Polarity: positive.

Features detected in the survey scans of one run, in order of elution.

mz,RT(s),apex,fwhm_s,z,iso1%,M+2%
492.462,921,1.7e1,14,-,-,-
562.547,921,4.4e1,7,-,-,-
614.557,921,2.5e1,6,-,-,-
140.962,921,2.2e1,4,-,-,-
601.438,921,2.2e1,5,-,-,-
593.606,921,2.2e1,4,-,-,-
117.963,921,2.2e1,9,-,-,-
675.667,921,1.7e1,4,-,-,-
569.599,921,1.6e1,2,-,-,-
546.514,922,3.3e1,8,-,-,-
579.573,922,3.1e1,8,-,-,-
549.543,922,2.0e1,3,-,-,-
664.665,922,1.8e1,6,-,-,-
540.548,922,3.6e1,4,-,-,-
158.970,922,3.5e1,16,-,-,-
604.587,922,3.3e1,4,-,-,-
508.493,922,3.1e1,13,-,-,-
501.390,922,1.8e1,3,-,-,-
690.694,922,1.8e1,3,-,-,-
639.672,922,1.6e1,5,-,-,-
241.890,923,4.3e1,15,-,-,-
522.504,923,4.2e1,11,-,-,-
786.490,923,3.1e1,3,-,-,-
787.505,923,2.9e1,5,-,-,-
799.544,923,2.9e1,12,-,-,-
313.916,923,2.8e1,9,-,-,-
154.996,923,2.1e1,4,-,-,-
581.594,923,1.8e1,4,-,-,-
829.515,923,4.3e1,3,-,-,-
145.960,923,4.1e1,12,-,-,-
646.639,923,2.7e1,8,-,-,-
482.484,923,2.3e1,11,-,-,-
337.278,923,2.0e1,8,-,-,-
588.556,924,3.1e1,7,-,-,-
624.648,924,2.2e1,7,-,-,-
167.992,924,1.7e1,7,-,-,-
243.892,924,6.5e1,11,-,-,-
538.543,924,5.3e1,10,-,-,-
562.535,924,4.4e1,5,-,-,-
576.560,924,3.7e1,5,-,-,-
163.995,924,2.7e1,10,-,-,-
595.610,924,2.5e1,7,-,-,-
537.521,924,2.3e1,6,-,-,-
478.447,924,1.6e1,7,-,-,-
286.906,925,2.3e1,6,-,-,-
468.463,925,2.2e1,6,-,-,-
528.557,925,1.6e1,5,-,-,-
564.555,925,5.2e1,17,-,-,-
524.529,925,4.3e1,8,-,-,-
531.397,925,1.9e1,4,-,-,-
568.577,926,3.6e1,4,-,-,-
337.285,926,2.8e1,8,-,-,-
453.782,926,2.5e1,4,-,-,-
621.615,926,2.1e1,12,-,-,-
733.458,926,5.9e1,7,-,-,-
510.514,926,3.5e1,11,-,-,-
609.611,926,2.1e1,10,-,-,-
256.921,926,1.7e1,4,-,-,-
670.642,926,1.7e1,6,-,-,-
666.684,926,1.6e1,5,-,-,-
574.544,927,3.4e1,15,-,-,-
616.587,927,2.6e1,11,-,-,-
453.795,927,2.5e1,19,-,-,-
523.510,927,2.3e1,8,-,-,-
595.600,927,1.8e1,4,-,-,-
496.495,927,3.4e1,3,-,-,-
636.644,927,3.3e1,9,-,-,-
827.507,927,2.7e1,8,-,-,-
567.567,927,2.6e1,9,-,-,-
156.997,927,1.6e1,5,-,-,-
536.527,928,5.3e1,14,-,-,-
608.617,928,4.6e1,16,-,-,-
731.445,928,2.7e1,5,-,-,-
560.516,928,2.4e1,5,-,-,-
715.196,928,2.1e1,9,-,-,-
547.502,928,1.6e1,6,-,-,-
526.537,928,4.6e1,11,-,-,-
592.579,928,4.0e1,7,-,-,-
662.662,928,2.3e1,6,-,-,-
110.522,928,2.1e1,7,-,-,-
117.966,928,2.0e1,5,-,-,-
594.613,929,4.4e1,7,-,-,-
540.558,929,4.3e1,15,-,-,-
620.615,929,3.5e1,7,-,-,-
577.550,929,2.6e1,3,-,-,-
245.881,929,2.4e1,4,-,-,-
664.686,929,2.0e1,3,-,-,-
337.277,929,1.8e1,6,-,-,-
544.502,929,1.7e1,6,-,-,-
575.538,929,1.7e1,4,-,-,-
625.654,929,1.6e1,5,-,-,-
680.700,929,1.5e1,4,-,-,-
594.602,930,5.2e1,5,-,-,-
724.474,930,4.4e1,5,-,-,-
548.519,930,3.8e1,10,-,-,-
496.486,930,3.3e1,4,-,-,-
140.966,930,2.4e1,6,-,-,-
661.654,930,1.9e1,6,-,-,-
649.662,930,1.7e1,4,-,-,-
561.535,930,1.6e1,9,-,-,-
144.987,930,6.6e1,20,-,-,-
622.627,930,3.7e1,9,-,-,-
638.653,930,2.7e1,6,-,-,-
607.608,930,2.5e1,15,-,-,-
183.967,930,2.3e1,7,-,-,-
401.292,930,2.1e1,4,-,-,-
100.963,930,1.9e1,8,-,-,-
927.243,930,1.8e1,4,-,-,-
101.966,930,1.7e1,7,-,-,-
580.595,931,4.3e1,3,-,-,-
317.294,931,1.9e1,5,-,-,-
570.602,931,1.6e1,4,-,-,-
241.893,931,4.4e1,12,-,-,-
158.968,931,3.7e1,8,-,-,-
341.933,931,2.6e1,4,-,-,-
650.657,931,2.2e1,5,-,-,-
506.474,931,1.7e1,4,-,-,-
141.988,932,6.7e1,3,-,-,-
142.994,932,3.3e1,4,-,-,-
522.511,932,3.0e1,4,-,-,-
678.685,932,2.4e1,8,-,-,-
182.195,932,2.4e1,8,-,-,-
676.678,932,1.8e1,3,-,-,-
470.481,932,1.6e1,11,-,-,-
604.591,932,5.1e1,15,-,-,-
554.572,932,4.2e1,20,-,-,-
581.585,932,2.6e1,4,-,-,-
645.624,932,1.9e1,8,-,-,-
528.557,932,1.6e1,5,-,-,-
587.558,932,1.5e1,8,-,-,-
524.522,933,4.1e1,5,-,-,-
482.476,933,3.2e1,7,-,-,-
674.671,933,2.0e1,11,-,-,-
457.346,933,1.5e1,7,-,-,-
602.562,933,3.7e1,5,-,-,-
138.981,933,3.0e1,6,-,-,-
494.477,933,2.7e1,12,-,-,-
555.563,933,1.9e1,4,-,-,-
570.592,933,1.9e1,11,-,-,-
603.584,933,1.9e1,3,-,-,-
640.654,933,1.8e1,6,-,-,-
480.447,933,1.7e1,6,-,-,-
509.482,933,1.7e1,7,-,-,-
579.579,934,3.0e1,5,-,-,-
496.496,934,2.9e1,11,-,-,-
284.913,934,2.6e1,5,-,-,-
564.556,934,6.3e1,10,-,-,-
594.594,934,5.2e1,8,1,52,-
548.529,934,3.9e1,7,-,-,-
313.910,934,2.7e1,11,-,-,-
660.649,934,2.5e1,4,-,-,-
597.626,934,1.6e1,4,-,-,-
566.574,935,5.5e1,6,-,-,-
582.612,935,3.5e1,4,-,-,-
616.583,935,3.1e1,4,-,-,-
605.579,935,2.1e1,3,-,-,-
556.593,935,2.0e1,4,-,-,-
493.465,935,1.8e1,7,-,-,-
524.528,935,4.7e1,5,-,-,-
618.603,935,3.9e1,23,-,-,-
146.986,935,3.5e1,10,-,-,-
514.535,935,2.0e1,3,-,-,-
102.133,935,1.8e1,8,-,-,-
537.530,936,3.0e1,12,-,-,-
101.512,936,2.7e1,6,-,-,-
633.616,936,1.9e1,6,-,-,-
583.603,936,1.7e1,5,-,-,-
649.423,936,6.3e1,4,1,42,-
317.216,936,6.2e1,4,-,-,-
602.440,936,5.0e1,5,-,-,-
551.530,936,2.6e1,3,-,-,-
628.583,936,2.5e1,7,-,-,-
523.516,936,2.2e1,3,-,-,-
678.698,936,2.0e1,4,-,-,-
558.516,936,1.8e1,5,-,-,-
167.991,936,1.6e1,8,-,-,-
625.659,936,1.6e1,3,-,-,-
383.267,937,6.8e1,3,-,-,-
435.293,937,4.8e1,6,1,42,-
634.626,937,3.5e1,12,-,-,-
467.289,937,2.4e1,7,-,-,-
589.561,937,2.2e1,5,-,-,-
690.701,937,1.9e1,4,-,-,-
576.556,937,5.3e1,31,-,-,-
620.611,937,5.0e1,4,-,-,-
548.523,937,4.6e1,6,1,50,-
381.250,937,3.4e1,6,-,-,-
451.292,937,3.2e1,4,-,-,-
672.644,937,2.5e1,4,-,-,-
399.259,937,2.3e1,5,-,-,-
658.636,937,2.2e1,12,-,-,-
642.593,937,1.8e1,3,-,-,-
570.500,937,1.6e1,5,-,-,-
117.964,937,1.6e1,7,-,-,-
615.413,938,6.4e1,8,-,-,-
634.638,938,4.1e1,16,-,-,-
574.548,938,3.7e1,10,-,-,-
715.201,938,2.8e1,3,-,-,-
577.567,938,2.8e1,12,-,-,-
827.500,938,2.6e1,6,-,-,-
661.453,938,2.4e1,6,-,-,-
485.289,938,1.6e1,4,-,-,-
565.555,938,3.1e1,11,-,-,-
593.585,938,2.9e1,4,-,-,-
581.597,938,2.5e1,7,-,-,-
550.537,939,5.4e1,2,-,-,-
596.615,939,3.7e1,2,-,-,-
646.637,939,3.3e1,10,-,-,-
182.199,939,1.9e1,6,-,-,-
286.907,939,1.8e1,6,-,-,-
492.451,939,1.6e1,5,-,-,-
580.584,939,5.3e1,8,-,-,-
510.509,939,4.4e1,6,1,48,-
560.526,939,3.8e1,25,-,-,-
574.538,939,3.5e1,6,-,-,-
181.125,939,3.4e1,3,-,-,-
553.554,939,2.9e1,5,-,-,-
593.598,939,2.6e1,4,-,-,-
666.690,939,2.1e1,7,-,-,-
583.594,939,1.9e1,6,-,-,-
663.668,939,1.8e1,6,-,-,-
223.995,940,6.0e1,22,-,-,-
186.978,940,5.6e1,5,-,-,-
630.600,940,3.5e1,6,1,54,-
542.572,940,2.6e1,8,-,-,-
586.536,940,2.5e1,6,-,-,-
676.673,940,2.1e1,4,-,-,-
637.655,940,2.1e1,4,-,-,-
665.679,940,2.0e1,3,-,-,-
583.414,940,1.8e1,4,-,-,-
564.558,940,5.5e1,5,-,-,-
563.533,940,2.1e1,5,-,-,-
182.196,940,2.0e1,4,-,-,-
385.356,941,3.8e1,3,-,-,-
614.563,941,3.1e1,6,-,-,-
563.544,941,2.8e1,8,-,-,-
458.824,941,1.7e1,3,-,-,-
531.411,941,7.4e1,3,-,-,-
429.407,941,2.9e1,5,-,-,-
567.574,942,2.9e1,10,-,-,-
674.668,942,2.4e1,5,-,-,-
526.536,942,4.3e1,12,-,-,-
616.589,942,3.7e1,8,-,-,-
664.680,942,3.1e1,4,-,-,-
509.490,942,2.6e1,11,-,-,-
619.604,942,2.6e1,9,-,-,-
644.621,943,2.8e1,4,-,-,-
494.472,943,2.7e1,6,-,-,-
558.515,943,1.7e1,6,-,-,-
580.594,943,5.2e1,4,-,-,-
602.571,943,4.4e1,12,-,-,-
510.504,943,4.1e1,6,-,-,-
522.510,943,4.1e1,12,-,-,-
581.583,943,3.3e1,10,-,-,-
341.933,943,2.7e1,9,-,-,-
539.538,943,2.6e1,9,-,-,-
496.486,943,2.4e1,4,-,-,-
140.962,943,2.3e1,6,-,-,-
569.594,943,2.2e1,3,-,-,-
357.262,943,1.9e1,5,-,-,-
649.417,943,1.5e1,4,-,-,-
574.544,944,4.1e1,3,-,-,-
145.960,944,4.0e1,12,-,-,-
630.606,944,3.1e1,5,-,-,-
158.971,944,3.0e1,4,-,-,-
623.646,944,2.2e1,9,-,-,-
702.694,944,2.0e1,8,-,-,-
533.489,944,1.8e1,6,-,-,-
635.641,944,2.8e1,9,-,-,-
535.494,944,1.8e1,4,-,-,-
538.542,945,6.3e1,15,-,-,-
564.549,945,5.8e1,5,-,-,-
482.475,945,2.5e1,12,-,-,-
576.550,945,5.5e1,3,-,-,-
546.509,945,3.0e1,10,-,-,-
525.525,945,2.5e1,6,-,-,-
559.506,945,2.0e1,7,-,-,-
678.702,945,1.8e1,9,-,-,-
620.620,946,5.3e1,20,-,-,-
365.273,946,2.8e1,6,-,-,-
245.886,946,2.4e1,6,-,-,-
101.012,946,2.3e1,9,-,-,-
566.569,946,6.9e1,30,-,-,-
562.539,946,5.5e1,16,-,-,-
636.648,946,3.8e1,14,-,-,-
526.543,946,3.7e1,10,-,-,-
512.520,946,3.7e1,36,-,-,-
649.661,946,3.1e1,5,-,-,-
600.562,946,3.1e1,4,-,-,-
142.989,946,2.9e1,4,-,-,-
631.602,946,2.5e1,15,-,-,-
486.263,946,1.9e1,3,-,-,-
552.555,947,6.7e1,49,-,-,-
634.629,947,5.1e1,3,-,-,-
814.515,947,3.2e1,3,-,-,-
615.421,947,2.7e1,8,-,-,-
633.621,947,2.7e1,11,-,-,-
690.699,947,2.4e1,15,-,-,-
928.257,947,1.5e1,3,-,-,-
932.639,947,6.5e1,11,1,62,-
608.616,947,5.5e1,7,-,-,-
384.352,947,4.8e1,5,-,-,-
562.546,947,4.5e1,5,-,-,-
602.578,947,4.0e1,4,-,-,-
971.625,947,3.7e1,4,-,-,-
756.541,947,2.2e1,4,-,-,-
494.481,947,2.2e1,10,3,64,-
583.622,947,1.6e1,5,-,-,-
407.344,948,3.8e1,6,-,-,-
905.562,948,3.7e1,3,1,78,-
625.452,948,3.1e1,4,-,-,-
715.208,948,3.1e1,3,-,-,-
565.553,948,3.0e1,5,-,-,-
660.641,948,2.8e1,4,-,-,-
617.589,948,2.6e1,10,-,-,-
535.504,948,2.5e1,5,-,-,-
688.675,948,2.4e1,14,-,-,-
505.260,948,2.3e1,5,-,-,-
592.584,948,6.4e1,20,1,51,-
552.560,948,6.1e1,6,-,-,-
646.634,948,4.5e1,7,1,50,-
394.235,948,3.6e1,5,-,-,-
520.485,948,3.3e1,6,-,-,-
496.487,948,3.0e1,8,-,-,-
575.539,948,2.9e1,8,-,-,-
556.574,948,2.1e1,6,-,-,-
411.244,948,1.8e1,3,-,-,-
645.625,948,1.8e1,5,-,-,-
605.440,948,1.8e1,3,-,-,-
580.592,949,5.5e1,3,-,-,-
540.553,949,5.3e1,20,-,-,-
632.443,949,3.1e1,4,-,-,-
508.502,949,2.8e1,5,-,-,-
413.282,949,2.8e1,4,-,-,-
933.652,949,2.7e1,5,-,-,-
686.678,949,2.5e1,3,-,-,-
484.501,949,2.0e1,7,-,-,-
527.541,949,1.8e1,6,-,-,-
526.429,949,1.7e1,6,-,-,-
536.526,949,5.5e1,30,-,-,-
243.888,949,5.1e1,13,-,-,-
596.607,949,4.9e1,7,-,-,-
630.600,949,4.0e1,10,-,-,-
534.508,949,3.9e1,9,-,-,-
650.667,949,3.7e1,10,-,-,-
614.569,949,3.7e1,9,-,-,-
607.607,949,3.6e1,10,-,-,-
656.604,949,2.7e1,4,-,-,-
714.684,949,2.2e1,5,-,-,-
731.450,949,2.0e1,6,-,-,-
661.652,949,1.9e1,6,-,-,-
224.995,949,1.7e1,5,-,-,-
622.633,950,5.5e1,20,-,-,-
223.995,950,4.3e1,7,-,-,-
115.970,950,2.4e1,13,-,-,-
484.386,950,2.4e1,5,-,-,-
561.519,950,2.0e1,4,-,-,-
521.493,950,1.8e1,12,-,-,-
519.468,950,1.7e1,6,-,-,-
186.978,950,4.9e1,5,-,-,-
555.583,950,2.6e1,3,-,-,-
586.535,950,2.1e1,6,-,-,-
112.089,950,2.1e1,3,-,-,-
638.662,951,3.9e1,5,-,-,-
642.595,951,3.4e1,6,-,-,-
612.645,951,2.1e1,7,-,-,-
143.964,951,6.5e1,10,-,-,-
562.536,951,4.5e1,3,-,-,-
630.611,951,3.7e1,5,-,-,-
662.664,951,3.6e1,18,-,-,-
553.560,951,3.2e1,10,-,-,-
551.534,951,2.9e1,4,-,-,-
570.600,951,2.9e1,9,-,-,-
678.692,951,2.4e1,6,-,-,-
623.642,951,2.0e1,5,-,-,-
611.633,951,1.6e1,8,-,-,-
711.467,952,5.0e1,3,-,-,-
971.614,952,2.8e1,4,-,-,-
563.539,952,2.8e1,13,-,-,-
649.648,952,1.8e1,6,-,-,-
528.419,952,1.6e1,6,-,-,-
550.542,952,6.1e1,23,-,-,-
554.570,952,5.6e1,37,-,-,-
636.646,952,4.7e1,13,-,-,-
656.624,952,2.3e1,4,-,-,-
675.682,952,1.5e1,5,-,-,-
538.537,953,6.8e1,24,-,-,-
616.425,953,3.7e1,4,-,-,-
676.691,953,2.8e1,4,-,-,-
511.508,953,2.0e1,6,-,-,-
686.654,953,1.8e1,5,-,-,-
182.975,953,7.3e1,5,-,-,-
618.596,953,6.1e1,14,-,-,-
648.644,953,4.4e1,14,-,-,-
633.433,953,4.4e1,5,1,46,-
652.668,953,3.1e1,5,-,-,-
569.583,953,2.1e1,11,-,-,-
578.574,954,6.9e1,12,1,46,-
576.548,954,5.5e1,2,1,55,-
608.620,954,5.0e1,3,-,-,-
